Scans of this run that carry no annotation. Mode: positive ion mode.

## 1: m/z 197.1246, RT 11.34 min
#MZ | Abundance
197.1259 | 1.00
186.0912 | 0.08
178.0863 | 0.05
170.1321 | 0.05
169.1318 | 0.17
156.9538 | 0.07
156.0524 | 0.05
156.0315 | 0.02
151.9814 | 0.05
148.9738 | 0.04
141.1199 | 0.03
127.0771 | 0.07
113.9365 | 0.04
99.0552 | 0.06

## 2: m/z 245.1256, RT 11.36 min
#MZ | Abundance
229.0141 | 0.79
226.2104 | 0.73
217.0558 | 0.79
216.0242 | 0.85
211.9758 | 0.85
203.1075 | 0.55
201.0975 | 0.82
182.0896 | 1.00
174.9969 | 0.91
170.0828 | 0.36
154.0699 | 0.55
148.9691 | 0.52
132.1156 | 0.67
120.0721 | 0.45
109.0636 | 0.55
98.0525 | 0.52

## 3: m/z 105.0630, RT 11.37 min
#MZ | Abundance
105.0619 | 1.00
95.0409 | 0.03
79.0445 | 0.11
77.0303 | 0.05

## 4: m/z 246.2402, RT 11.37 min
#MZ | Abundance
246.2393 | 1.00
238.0296 | 0.03
229.2323 | 0.04
229.1075 | 0.03
228.2122 | 0.03
228.1171 | 0.03
218.1224 | 0.04
217.1292 | 0.05
205.1217 | 0.03
204.0499 | 0.03
183.1215 | 0.04
174.9803 | 0.04
154.0683 | 0.08
148.0778 | 0.04
120.0729 | 0.18
103.0447 | 0.04
98.0482 | 0.03
88.0681 | 0.09

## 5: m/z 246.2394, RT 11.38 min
#MZ | Abundance
246.2390 | 1.00
228.2286 | 0.04
228.1606 | 0.03
226.2144 | 0.07
217.1304 | 0.05
189.1198 | 0.05
189.0339 | 0.03
187.0905 | 0.07
181.0897 | 0.13
124.0817 | 0.08
120.0744 | 0.06
120.0579 | 0.03
106.0791 | 0.04
101.9414 | 0.03
98.0589 | 0.07

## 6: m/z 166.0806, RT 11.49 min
#MZ | Abundance
166.0778 | 0.18
150.0555 | 0.05
139.1184 | 0.08
138.9848 | 0.07
131.0401 | 0.09
125.9806 | 0.04
124.0776 | 0.04
121.0766 | 0.06
120.0734 | 1.00
109.0677 | 0.06
107.0449 | 0.07
103.0467 | 0.06
93.0610 | 0.09
92.0414 | 0.07
84.9491 | 0.10
83.0505 | 0.06

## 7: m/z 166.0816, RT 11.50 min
#MZ | Abundance
166.0843 | 0.46
162.0031 | 0.05
150.0560 | 0.06
149.0571 | 0.11
139.1160 | 0.11
139.0789 | 0.04
126.9983 | 0.07
120.8658 | 0.09
120.0750 | 1.00
103.0464 | 0.23
102.9415 | 0.05
86.0167 | 0.06
84.9532 | 0.15

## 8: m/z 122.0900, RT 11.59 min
#MZ | Abundance
122.0898 | 0.27
106.0669 | 0.14
105.0629 | 1.00
105.0293 | 0.02
103.0448 | 0.05
79.0489 | 0.05

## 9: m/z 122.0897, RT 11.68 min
#MZ | Abundance
122.0900 | 0.45
107.0511 | 0.03
106.0688 | 0.05
105.0635 | 1.00
103.0460 | 0.04
100.9307 | 0.02
79.0444 | 0.12

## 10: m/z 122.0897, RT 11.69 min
#MZ | Abundance
122.0906 | 0.26
106.0635 | 0.11
105.0623 | 1.00
79.0446 | 0.06

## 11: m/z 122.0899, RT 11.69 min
#MZ | Abundance
122.0915 | 0.40
106.8771 | 0.03
106.0690 | 0.14
105.0625 | 1.00
105.0289 | 0.02
103.0387 | 0.03
102.8856 | 0.02
79.0456 | 0.03

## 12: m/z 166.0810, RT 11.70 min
#MZ | Abundance
166.0829 | 0.36
148.0674 | 0.02
139.1148 | 0.03
137.0938 | 0.04
131.0423 | 0.05
126.0589 | 0.03
125.0758 | 0.03
121.0754 | 0.06
120.0732 | 1.00
120.0440 | 0.03
107.0421 | 0.07
104.0484 | 0.04
103.0493 | 0.08
85.9567 | 0.03

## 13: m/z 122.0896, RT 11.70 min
#MZ | Abundance
122.0892 | 0.20
106.0648 | 0.11
105.0623 | 1.00
103.0498 | 0.03
79.0364 | 0.05

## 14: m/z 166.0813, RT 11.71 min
#MZ | Abundance
166.0802 | 0.46
149.1240 | 0.03
149.0530 | 0.07
149.0310 | 0.03
139.1172 | 0.03
131.0440 | 0.05
125.0729 | 0.03
124.0803 | 0.03
122.0621 | 0.03
121.0721 | 0.05
120.0740 | 1.00
107.0579 | 0.03
103.0490 | 0.12
93.0601 | 0.03

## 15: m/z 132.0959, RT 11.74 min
#MZ | Abundance
132.0964 | 0.28
90.9420 | 0.10
87.0893 | 0.07
86.0883 | 1.00
86.0678 | 0.11

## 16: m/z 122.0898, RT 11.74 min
#MZ | Abundance
122.0914 | 0.33
118.1570 | 0.02
117.9510 | 0.02
117.8872 | 0.05
106.0653 | 0.10
105.0634 | 1.00
103.0495 | 0.05
79.0456 | 0.03

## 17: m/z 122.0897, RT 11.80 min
#MZ | Abundance
122.0890 | 0.30
106.0649 | 0.11
105.0625 | 1.00
105.0390 | 0.05
103.0507 | 0.03
99.0370 | 0.03

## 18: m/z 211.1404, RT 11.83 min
#MZ | Abundance
211.1388 | 1.00
195.0547 | 0.08
183.1417 | 0.23
169.1228 | 0.12
164.0686 | 0.05
155.1517 | 0.06
145.0393 | 0.06
143.1086 | 0.10
140.1409 | 0.05
126.1251 | 0.05
98.0520 | 0.08
98.0366 | 0.05
86.0897 | 0.17
85.0743 | 0.06

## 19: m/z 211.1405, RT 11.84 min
#MZ | Abundance
211.1397 | 1.00
195.1372 | 0.04
151.1028 | 0.04
140.1425 | 0.06
138.1204 | 0.06
127.0836 | 0.04
123.0721 | 0.04
115.0888 | 0.05
114.0832 | 0.04
86.0874 | 0.47

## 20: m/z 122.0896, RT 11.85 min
#MZ | Abundance
122.0921 | 0.16
106.0661 | 0.11
105.0621 | 1.00
103.0443 | 0.10
79.0440 | 0.05

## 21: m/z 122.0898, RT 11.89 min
#MZ | Abundance
122.0909 | 0.22
106.0676 | 0.14
105.0619 | 1.00
103.0454 | 0.04
79.0474 | 0.07

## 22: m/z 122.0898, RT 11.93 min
#MZ | Abundance
122.0897 | 0.12
106.0657 | 0.16
105.0626 | 1.00
105.0258 | 0.04
103.0457 | 0.05

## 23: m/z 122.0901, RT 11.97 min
#MZ | Abundance
122.0901 | 0.44
106.9376 | 0.02
106.0684 | 0.09
105.0626 | 1.00
103.0477 | 0.16
99.9411 | 0.06
79.0499 | 0.05

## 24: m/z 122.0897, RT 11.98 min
#MZ | Abundance
122.0912 | 0.16
106.0684 | 0.11
106.0404 | 0.04
105.0617 | 1.00
103.0494 | 0.09
79.0478 | 0.03

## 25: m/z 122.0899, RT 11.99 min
#MZ | Abundance
122.0926 | 0.39
107.0556 | 0.04
105.0620 | 1.00

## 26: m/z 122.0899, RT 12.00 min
#MZ | Abundance
122.0894 | 0.13
106.0636 | 0.17
105.0634 | 1.00
104.8557 | 0.04
103.0466 | 0.11
94.0571 | 0.04
93.0636 | 0.05
79.0462 | 0.06

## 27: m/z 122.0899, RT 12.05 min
#MZ | Abundance
122.0895 | 0.49
106.0647 | 0.10
105.0631 | 1.00
79.0428 | 0.04

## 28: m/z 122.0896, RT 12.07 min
#MZ | Abundance
122.0904 | 0.18
105.0997 | 0.08
105.0625 | 1.00
80.9214 | 0.05
79.0485 | 0.07

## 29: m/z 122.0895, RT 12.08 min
#MZ | Abundance
122.0917 | 0.20
106.0640 | 0.11
105.0617 | 1.00
105.0364 | 0.05

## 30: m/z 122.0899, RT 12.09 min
#MZ | Abundance
122.0890 | 0.21
106.0668 | 0.11
105.0625 | 1.00
105.0287 | 0.05
79.0452 | 0.05

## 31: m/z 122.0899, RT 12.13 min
#MZ | Abundance
122.0880 | 0.25
107.0375 | 0.02
106.0614 | 0.04
105.0623 | 1.00
101.0095 | 0.04
97.9979 | 0.04
79.0447 | 0.05

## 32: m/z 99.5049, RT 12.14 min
#MZ | Abundance
97.9973 | 0.21
97.0029 | 1.00
96.0018 | 0.39
88.9918 | 0.12
87.9952 | 0.33
86.9968 | 0.12
78.9916 | 0.09

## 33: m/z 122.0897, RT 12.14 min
#MZ | Abundance
122.0902 | 0.33
106.0681 | 0.04
105.0632 | 1.00
103.0439 | 0.09
101.0042 | 0.05
90.9435 | 0.05
88.9980 | 0.07
79.0478 | 0.07

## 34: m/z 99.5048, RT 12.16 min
#MZ | Abundance
97.9976 | 0.30
97.0017 | 1.00
96.0016 | 0.37
90.9441 | 0.11
88.9935 | 0.14
87.9970 | 0.97
87.0211 | 0.15
87.0012 | 0.21
78.9936 | 0.17
77.9902 | 0.13
74.9262 | 0.10

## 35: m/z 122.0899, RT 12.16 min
#MZ | Abundance
122.0910 | 0.39
108.0019 | 0.10
106.0628 | 0.14
105.0603 | 1.00
79.0478 | 0.19

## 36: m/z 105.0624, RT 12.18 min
#MZ | Abundance
105.0621 | 1.00
96.9335 | 0.12
80.0500 | 0.17
78.0373 | 0.15

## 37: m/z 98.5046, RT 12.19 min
#MZ | Abundance
97.0035 | 0.24
96.0011 | 0.63
90.9385 | 0.07
87.9972 | 0.17
87.0218 | 0.13
86.9956 | 1.00
85.9980 | 0.10
77.9981 | 0.11

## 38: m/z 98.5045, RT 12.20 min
#MZ | Abundance
97.0001 | 0.36
96.0017 | 0.88
95.0011 | 0.09
90.9411 | 0.07
88.9930 | 0.05
88.0027 | 0.09
86.9963 | 1.00
85.9986 | 0.16
78.9913 | 0.10

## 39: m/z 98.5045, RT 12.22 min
#MZ | Abundance
97.0012 | 0.23
96.0013 | 0.59
92.9397 | 0.03
89.9991 | 0.05
89.9278 | 0.04
87.9957 | 0.08
87.0578 | 0.05
86.9960 | 1.00
78.9951 | 0.05
77.9869 | 0.10

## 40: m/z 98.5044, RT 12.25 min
#MZ | Abundance
97.0028 | 0.14
96.1167 | 0.03
96.0011 | 0.65
90.9393 | 0.03
86.9955 | 1.00
85.9953 | 0.13
77.9916 | 0.14

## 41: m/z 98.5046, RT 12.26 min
#MZ | Abundance
97.0009 | 0.13
96.0012 | 1.00
95.0000 | 0.03
90.9397 | 0.10
90.0079 | 0.04
89.9314 | 0.02
87.9944 | 0.03
86.9965 | 0.86
85.9962 | 0.07
82.9862 | 0.04
77.9909 | 0.09
76.9876 | 0.03

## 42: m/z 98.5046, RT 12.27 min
#MZ | Abundance
97.0016 | 0.10
96.0021 | 0.66
90.9493 | 0.03
89.9571 | 0.03
89.9324 | 0.04
87.9974 | 0.03
86.9956 | 1.00
77.9880 | 0.06
77.0049 | 0.03
74.9221 | 0.03

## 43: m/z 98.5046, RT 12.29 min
#MZ | Abundance
97.0020 | 0.03
96.0903 | 0.02
96.0011 | 0.72
95.0038 | 0.07
90.9401 | 0.07
88.0132 | 0.03
87.9975 | 0.08
86.9962 | 1.00
80.9858 | 0.04
77.9906 | 0.08

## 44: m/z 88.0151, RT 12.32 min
#MZ | Abundance
86.0174 | 1.00

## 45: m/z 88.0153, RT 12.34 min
#MZ | Abundance
84.5097 | 1.00
82.0413 | 1.00

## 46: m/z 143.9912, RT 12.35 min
#MZ | Abundance
143.9909 | 0.24
125.9771 | 0.14
121.9457 | 0.15
118.9448 | 0.07
116.9812 | 0.16
115.9966 | 0.05
112.9576 | 0.09
110.0645 | 0.18
102.9624 | 0.24
101.9770 | 0.10
84.9512 | 1.00

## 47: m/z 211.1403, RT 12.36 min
#MZ | Abundance
211.1400 | 1.00
206.0320 | 0.08
183.1474 | 0.12
177.0182 | 0.06
170.0108 | 0.08
161.9990 | 0.14
155.1532 | 0.18
150.9246 | 0.08
149.9343 | 0.08
149.0033 | 0.08
148.9378 | 0.11
138.1216 | 0.19
114.0853 | 0.08
99.9763 | 0.08
98.0533 | 0.10
87.0947 | 0.07
86.0897 | 0.12
84.9505 | 0.20

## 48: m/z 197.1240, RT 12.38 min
#MZ | Abundance
197.1230 | 1.00
193.0003 | 0.08
190.9537 | 0.21
178.9276 | 0.14
159.9594 | 0.06
140.9470 | 0.09
133.9624 | 0.05
123.0832 | 0.11
117.9224 | 0.10
113.0653 | 0.10
99.0814 | 0.14

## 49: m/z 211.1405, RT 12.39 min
#MZ | Abundance
211.1390 | 1.00
207.9295 | 0.08
203.9204 | 0.05
188.0087 | 0.06
183.1519 | 0.08
176.8179 | 0.07
171.9812 | 0.04
167.9827 | 0.08
155.0809 | 0.05
154.0737 | 0.05
147.9786 | 0.06
145.9863 | 0.05
143.9893 | 0.07
131.9576 | 0.07
125.9828 | 0.05
98.0509 | 0.18
86.0891 | 0.15
84.9528 | 0.14

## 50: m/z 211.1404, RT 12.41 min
#MZ | Abundance
211.1397 | 1.00
193.9595 | 0.07
187.0394 | 0.13
186.9116 | 0.09
183.1443 | 0.08
170.9581 | 0.07
168.9725 | 0.08
167.0169 | 0.10
164.0371 | 0.06
162.0068 | 0.06
154.0692 | 0.12
145.9960 | 0.06
138.1219 | 0.08
138.0850 | 0.06
125.9795 | 0.07
114.0855 | 0.07
86.0892 | 0.08
84.9512 | 0.15

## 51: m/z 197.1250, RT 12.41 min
#MZ | Abundance
197.1246 | 1.00
169.9937 | 0.05
169.1309 | 0.17
165.0491 | 0.06
154.1046 | 0.08
153.0636 | 0.05
139.0819 | 0.06
137.0659 | 0.06
131.9680 | 0.05
125.9561 | 0.05
124.9432 | 0.04
115.9579 | 0.04
94.0563 | 0.08
86.0909 | 0.07
74.9200 | 0.04

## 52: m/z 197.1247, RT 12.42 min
#MZ | Abundance
197.1251 | 1.00
189.1430 | 0.05
180.9394 | 0.06
151.9714 | 0.08
137.1255 | 0.10
131.9640 | 0.09
130.9930 | 0.08
98.0525 | 0.20
97.9861 | 0.11
80.9405 | 0.09
76.9194 | 0.06
74.9204 | 0.23

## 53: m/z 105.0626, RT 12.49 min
#MZ | Abundance
105.0626 | 1.00
103.0528 | 0.12
90.0114 | 0.08
79.0458 | 0.16

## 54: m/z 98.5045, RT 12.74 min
#MZ | Abundance
96.1107 | 0.14
96.0019 | 1.00
88.0124 | 0.26
86.9962 | 0.44
85.9996 | 0.17

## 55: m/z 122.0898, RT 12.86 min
#MZ | Abundance
122.0861 | 0.16
109.0195 | 0.03
106.0657 | 0.06
105.0620 | 1.00
105.0283 | 0.03
104.8730 | 0.02
102.9543 | 0.04
100.0151 | 0.04
79.0452 | 0.13

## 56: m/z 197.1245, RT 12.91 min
#MZ | Abundance
197.1252 | 1.00
180.1037 | 0.05
174.9961 | 0.04
174.9598 | 0.07
170.2024 | 0.02
169.1281 | 0.12
168.9441 | 0.05
167.0585 | 0.04
158.9601 | 0.05
154.0702 | 0.12
151.1173 | 0.04
146.9499 | 0.02
138.9565 | 0.11
134.9970 | 0.04
134.0881 | 0.05
125.0115 | 0.02
100.0650 | 0.04

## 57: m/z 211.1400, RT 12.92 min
#MZ | Abundance
211.1404 | 1.00
206.0221 | 0.03
201.0295 | 0.02
198.1041 | 0.03
185.9963 | 0.03
184.9561 | 0.02
183.1465 | 0.06
176.9614 | 0.03
171.1085 | 0.03
154.0657 | 0.04
148.0325 | 0.03
138.1212 | 0.05
125.9787 | 0.03
114.0852 | 0.05
110.0644 | 0.07
100.0690 | 0.02
98.0505 | 0.05
86.0889 | 0.14

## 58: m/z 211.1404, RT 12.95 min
#MZ | Abundance
211.1401 | 1.00
206.0326 | 0.04
186.9506 | 0.03
183.1458 | 0.10
178.0113 | 0.04
169.0692 | 0.03
154.0656 | 0.07
154.0339 | 0.03
150.0497 | 0.03
145.9218 | 0.02
143.9897 | 0.04
143.9670 | 0.03
140.1387 | 0.02
138.1249 | 0.06
114.0837 | 0.04
98.0526 | 0.10
86.0877 | 0.14
84.9498 | 0.03

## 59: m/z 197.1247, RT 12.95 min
#MZ | Abundance
197.1240 | 1.00
190.9496 | 0.03
174.9611 | 0.06
172.9905 | 0.07
169.1290 | 0.09
155.0728 | 0.03
154.0664 | 0.14
153.0598 | 0.03
149.9555 | 0.06
143.9847 | 0.03
141.1404 | 0.06
136.0005 | 0.03
128.0098 | 0.03
115.9463 | 0.04
113.9576 | 0.04
110.0647 | 0.03
89.9290 | 0.03
86.0519 | 0.04

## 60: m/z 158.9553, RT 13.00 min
#MZ | Abundance
158.9560 | 0.16
153.9515 | 0.22
148.9694 | 0.12
146.9574 | 0.10
145.9313 | 0.11
137.9847 | 0.10
137.0399 | 0.09
135.9433 | 0.24
135.0287 | 0.10
132.0759 | 0.12
130.0612 | 0.09
128.9453 | 1.00
124.9970 | 0.21
112.0312 | 0.12
108.9531 | 0.10
106.9812 | 0.11
99.0393 | 0.12
78.9880 | 0.09

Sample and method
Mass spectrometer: maXis
Method: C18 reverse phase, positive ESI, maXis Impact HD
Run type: blank
Study: HMP cultures full set
